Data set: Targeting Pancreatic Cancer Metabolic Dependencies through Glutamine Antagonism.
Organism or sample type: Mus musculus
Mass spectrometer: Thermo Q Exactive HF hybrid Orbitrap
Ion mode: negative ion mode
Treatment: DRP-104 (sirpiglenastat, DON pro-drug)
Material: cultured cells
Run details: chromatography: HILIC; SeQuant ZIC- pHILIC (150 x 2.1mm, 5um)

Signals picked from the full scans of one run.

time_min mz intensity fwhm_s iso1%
11.43 165.0560 2.4e5 11 -
11.45 328.0576 8.1e5 14 7
11.47 165.0183 1.3e7 15 8
11.47 121.0282 6.1e6 15 5
11.50 305.9778 6.8e5 8 9
11.52 145.0607 8.1e6 16 3
11.52 165.0568 2.8e5 11 -
11.54 306.0762 4.7e7 16 12
11.54 272.0883 8.2e5 14 7
11.54 127.0500 6.1e5 14 -
11.54 323.0273 2.9e5 12 8
11.54 288.0650 2.5e5 14 -
11.57 79.9561 2.7e5 5 -
11.57 453.0712 2.2e5 15 18
11.59 431.0905 5.6e6 14 8
11.61 124.0309 5.0e5 7 5
11.61 123.9805 3.3e5 5 -
11.63 231.0616 2.2e6 12 5
11.66 125.8986 5.6e5 17 -
11.66 188.0555 4.9e5 11 6
11.66 79.9561 4.3e5 8 -
11.68 124.0061 2.2e7 16 1
11.68 161.0444 2.7e5 13 -
11.70 271.0033 6.1e5 12 -
11.70 134.8639 2.7e5 12 -
11.72 261.0722 1.1e6 10 5
11.72 146.0762 4.0e5 4 -
11.74 243.0616 1.2e6 12 5
11.79 293.0415 3.8e5 8 5
11.79 134.0478 2.6e5 5 -
11.81 146.0128 2.3e6 8 6
11.81 168.0267 3.6e5 16 -
11.83 146.0773 1.7e6 7 8
11.86 315.0800 7.6e5 11 9
11.88 146.0447 9.9e7 14 6
11.88 128.0340 1.5e7 14 3
11.88 102.0548 9.3e6 14 2
11.88 152.0585 6.3e6 13 -
11.88 147.0419 4.3e5 13 -
11.88 134.0478 4.2e5 9 -
11.90 337.0766 9.5e5 13 10
11.90 110.9839 5.2e5 11 -
11.90 107.0651 2.5e5 14 -
11.90 102.0363 2.2e5 17 -
11.98 343.0901 8.4e5 12 7
12.02 96.9684 5.8e6 26 -
12.02 182.0578 4.0e6 23 3
12.02 78.9578 3.5e6 27 -
12.02 128.0090 5.4e5 12 -
12.02 132.0012 4.4e5 7 -
12.02 132.0558 3.2e5 7 -
12.02 122.9840 3.2e5 17 -
12.05 95.9605 3.9e5 18 -
12.09 74.0235 2.3e6 15 1
12.09 244.0585 1.5e6 23 4
12.09 132.0565 9.2e5 15 4
12.09 137.0684 3.1e5 10 -
12.12 92.0462 1.3e6 16 -
12.12 136.0424 8.3e5 13 -
12.12 136.0363 2.1e5 13 -
12.14 132.0290 3.9e7 16 4
12.14 137.0394 1.3e7 16 -
12.14 174.0398 4.4e6 13 3
12.14 88.0392 4.2e6 16 1
12.14 214.0478 2.8e6 15 3
12.14 115.0023 7.7e5 15 -
12.14 114.0183 3.7e5 12 -
12.20 558.0627 1.1e6 13 12
12.20 137.0689 2.6e5 6 -
12.22 132.0018 6.8e5 12 -
12.22 137.0109 2.2e5 9 -
12.26 104.0340 1.8e6 14 1
12.26 108.0411 6.9e5 11 -
12.26 307.1139 6.3e5 12 7
12.26 147.0287 4.6e5 10 2
12.26 231.0614 4.6e5 11 5
12.31 171.0054 1.5e6 12 1
12.34 134.8639 3.0e5 18 -
12.36 229.0113 3.0e6 14 3
12.36 125.8986 5.8e5 72 -
12.38 273.0378 1.7e6 8 4
12.38 211.0005 3.1e5 13 5
12.40 291.0827 3.5e5 8 7
12.42 312.9460 2.8e5 10 -
12.45 391.0212 2.3e6 15 5
12.45 543.0616 2.9e5 10 14
12.47 313.0440 2.8e7 15 9
12.47 323.0281 6.5e6 16 8
12.49 627.0950 3.3e6 9 12
12.49 637.0789 1.7e6 9 13
12.52 210.0278 3.1e5 12 -
12.52 606.0723 2.0e5 11 22
12.54 335.0252 2.4e5 17 6
12.56 312.9424 3.9e5 12 9
12.58 258.0380 1.2e6 12 4
12.58 426.0215 9.5e5 18 7
12.60 483.0417 2.2e6 9 7
12.60 493.0253 4.5e5 9 11
12.60 313.1455 2.3e5 8 8
12.65 112.0392 7.3e5 13 3
12.65 115.0429 4.5e5 12 -
12.67 338.9884 2.7e6 9 3
12.67 398.9543 2.7e5 8 7
12.70 96.9684 5.8e6 18 -
12.70 168.9898 3.1e6 14 1
12.70 78.9579 2.3e6 24 -
12.70 117.0181 1.1e6 12 1
12.70 174.9460 7.0e5 12 -
12.72 147.0288 1.3e6 12 2
12.72 246.9677 1.1e6 13 -
12.72 228.9570 7.2e5 13 1
12.74 324.9448 5.8e5 13 -
12.74 129.0181 2.9e5 9 -
12.84 203.0666 7.5e5 13 3
12.84 229.0823 5.4e5 12 6
12.84 280.1031 2.3e5 12 8
12.93 229.0114 3.4e6 26 -
12.93 270.9678 6.2e5 12 2
12.93 233.0773 5.0e5 21 -
12.93 306.9886 3.8e5 16 4
12.93 260.0882 3.0e5 13 5
12.95 128.0090 1.7e6 23 2
12.95 134.8641 3.2e5 26 -
13.00 172.9570 1.4e6 21 -
13.00 154.9463 5.7e5 17 -
13.04 135.9698 2.2e5 49 -
13.09 145.0131 2.0e6 12 2
13.11 101.0232 1.1e6 12 2
13.15 355.0403 3.4e5 9 7
13.18 333.0589 4.4e7 13 10
13.20 667.1238 5.3e5 7 19
13.20 563.0763 4.2e5 8 12
13.20 170.9960 3.4e5 66 -
13.22 332.9464 4.2e5 7 9
13.22 593.0865 2.5e5 8 17
13.24 139.0057 3.1e5 27 -
13.24 333.1665 2.1e5 9 31
13.26 259.0219 3.3e6 26 3
13.26 314.8791 3.1e5 8 7
13.26 326.9880 2.5e5 9 -
13.28 356.9982 3.8e5 23 8
13.31 96.9855 8.6e5 12 -
13.31 96.9508 7.4e5 12 -
13.31 78.9705 4.9e5 12 -
13.33 96.9851 6.3e5 7 -
13.33 78.9449 4.2e5 4 -
13.33 78.9702 3.8e5 6 -
13.33 194.9945 2.3e5 13 -
13.38 96.9683 3.2e7 25 0
13.38 78.9578 1.7e7 26 -
13.38 176.9349 1.5e7 23 -
13.38 194.9456 1.2e7 23 -
13.38 414.8451 2.0e6 17 3
13.38 334.8790 1.8e6 31 -
13.38 292.9228 1.2e6 21 -
13.38 158.9243 5.1e5 19 -
13.40 512.8210 8.1e5 17 4
13.42 176.8918 2.9e5 23 -
13.46 96.9856 7.7e5 10 -
13.46 78.9706 4.7e5 6 -
13.46 96.9512 4.3e5 14 -
13.46 176.9780 2.8e5 12 -
13.48 133.0413 5.5e5 5 -
13.48 78.9452 4.8e5 8 -
13.48 194.9959 2.3e5 6 -
13.48 194.8969 2.2e5 11 -
13.50 96.9510 8.3e5 14 -
13.50 96.9595 6.3e5 5 -
13.52 133.0130 3.1e7 14 4
13.52 115.0024 3.1e6 13 2
13.52 78.9702 4.1e5 6 -
13.52 176.9769 2.6e5 6 -
13.54 179.0551 4.4e6 13 3
13.54 314.9044 3.7e5 29 -
13.54 71.0126 3.5e5 13 -
13.59 168.9897 1.0e6 12 -
13.59 289.0323 8.9e5 13 4
13.59 133.0415 4.1e5 5 -
13.59 182.9959 2.3e5 12 -
13.61 96.9593 7.3e5 12 -
13.70 535.0361 1.4e6 12 11
13.70 96.9509 4.1e5 5 -
13.74 96.9857 4.4e5 21 -
13.80 565.0471 2.6e7 18 18
13.80 282.0196 5.7e5 15 4
13.80 564.8079 3.0e5 6 12
13.82 565.2904 3.0e5 18 17
13.85 564.8000 2.3e5 6 22
13.89 96.9510 3.2e5 15 -
13.99 402.9943 6.5e6 25 7
13.99 362.0501 9.9e5 11 7
14.01 152.9851 3.4e5 11 -
14.01 470.9862 3.1e5 21 12
14.04 532.9418 2.9e5 18 15
14.06 393.0103 2.7e7 19 9
14.10 392.8709 3.3e5 14 9
14.10 96.9512 2.1e5 8 -
14.14 393.1545 2.3e5 13 -
14.18 259.0220 4.0e6 16 5
14.18 241.0111 3.3e5 12 6
